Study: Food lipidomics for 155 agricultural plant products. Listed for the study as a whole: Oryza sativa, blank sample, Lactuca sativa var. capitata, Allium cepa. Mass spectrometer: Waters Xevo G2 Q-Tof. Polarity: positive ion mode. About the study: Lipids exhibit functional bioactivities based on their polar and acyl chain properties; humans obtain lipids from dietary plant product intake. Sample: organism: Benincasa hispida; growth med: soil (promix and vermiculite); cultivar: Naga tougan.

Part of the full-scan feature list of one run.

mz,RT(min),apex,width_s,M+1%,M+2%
915.8201,8.72,1.2e3,3,-,-
170.1266,8.72,1.0e3,10,-,-
1030.8863,8.72,5.7e2,3,-,-
921.7395,8.72,5.6e2,7,-,-
900.6677,8.72,4.6e2,7,-,-
802.7285,8.72,3.2e2,6,-,-
863.7780,8.73,1.1e3,3,47,-
968.8349,8.73,6.5e2,7,-,-
969.8606,8.73,6.2e2,5,-,-
995.8431,8.73,6.2e2,2,-,-
301.2159,8.73,4.3e2,4,-,-
988.8684,8.73,3.6e2,15,-,-
766.6510,8.73,3.3e2,11,-,-
862.7868,8.74,1.4e3,8,-,-
693.7139,8.74,8.6e2,2,42,-
712.4907,8.74,8.5e2,10,-,-
747.6791,8.74,7.6e2,5,-,-
710.7358,8.74,4.6e2,5,-,-
871.5717,8.75,1.8e3,8,-,-
732.6657,8.75,5.3e2,8,66,-
904.7985,8.75,4.1e2,3,-,-
709.5825,8.76,3.7e2,4,-,-
746.6726,8.77,1.3e3,3,-,-
1020.8752,8.77,1.2e3,6,-,-
950.8281,8.77,5.7e2,2,-,-
155.1164,8.77,4.9e2,3,-,-
538.4510,8.77,4.2e2,5,-,-
893.5567,8.78,8.7e2,4,43,-
114.0894,8.78,6.4e2,2,-,-
690.5154,8.78,4.4e2,3,-,-
691.6268,8.79,6.8e2,2,-,-
171.1491,8.79,6.6e2,4,-,-
745.6499,8.79,5.8e2,4,-,-
712.5037,8.79,3.9e2,2,-,-
718.6576,8.79,3.4e2,4,-,-
678.6183,8.79,8.6e2,4,-,-
190.9578,8.79,7.1e2,23,-,-
721.7035,8.80,1.4e3,3,-,-
1021.8767,8.80,1.3e3,5,49,-
758.5655,8.80,6.3e2,8,-,-
747.6937,8.80,5.8e2,2,-,-
739.7388,8.80,4.4e2,6,-,-
691.5080,8.80,3.6e2,3,-,-
888.7989,8.80,1.2e3,8,73,-
722.7169,8.80,1.2e3,2,-,-
688.4884,8.80,1.0e3,3,-,-
410.3819,8.80,9.8e2,2,-,-
866.8006,8.80,7.5e2,2,-,-
950.8280,8.80,5.4e2,2,-,-
880.8013,8.80,5.3e2,2,-,-
779.7580,8.80,4.4e2,3,-,-
1277.3546,8.80,4.0e2,3,-,-
1012.9333,8.80,3.9e2,3,-,-
954.8644,8.80,3.4e2,5,-,-
873.5632,8.80,3.2e2,2,-,-
1278.3464,8.81,9.9e2,5,-,-
865.7916,8.81,8.3e2,2,-,-
826.7773,8.81,7.6e2,4,-,-
679.6157,8.81,7.4e2,3,34,-
395.3664,8.81,7.0e2,2,-,-
780.7667,8.81,5.5e2,6,-,-
891.8279,8.81,5.5e2,3,-,-
970.8955,8.81,5.4e2,4,-,-
156.1393,8.81,5.2e2,2,-,-
951.8140,8.81,4.9e2,5,-,-
190.9528,8.81,4.1e2,3,-,-
301.2159,8.81,4.0e2,2,-,-
894.8336,8.81,3.9e2,2,-,-
830.7158,8.81,3.7e2,6,-,-
1277.3372,8.81,7.7e2,2,-,-
714.5003,8.81,6.0e2,12,-,-
674.5827,8.81,4.1e2,3,-,-
680.6335,8.81,3.3e2,2,-,-
391.2839,8.82,1.5e3,57,-,-
692.6242,8.82,8.9e2,4,-,-
1050.9163,8.82,6.4e2,1,-,-
952.8290,8.82,5.1e2,3,-,-
992.8358,8.82,6.6e2,2,-,-
942.8600,8.82,6.5e2,2,-,-
782.5604,8.82,4.7e2,3,-,-
915.8117,8.82,3.8e2,2,-,-
872.5772,8.83,1.3e3,10,-,-
967.8575,8.83,1.0e3,3,-,-
151.1249,8.83,1.0e3,2,-,-
183.1501,8.83,8.4e2,2,-,-
756.5530,8.83,6.3e2,3,-,-
826.7981,8.83,6.1e2,5,-,-
889.7965,8.83,5.6e2,3,-,-
199.1709,8.83,5.3e2,3,-,-
710.4785,8.83,4.6e2,3,-,-
167.0375,8.83,4.0e2,2,-,-
689.5052,8.83,3.8e2,2,-,-
111.0922,8.83,9.4e2,9,-,-
427.3783,8.83,7.9e2,3,-,-
853.7717,8.83,6.4e2,2,-,-
735.7510,8.83,6.2e2,2,-,-
1276.3512,8.83,5.9e2,4,-,-
1279.3556,8.83,5.3e2,4,-,-
995.8755,8.83,4.8e2,6,-,-
279.1578,8.83,3.8e2,3,-,-
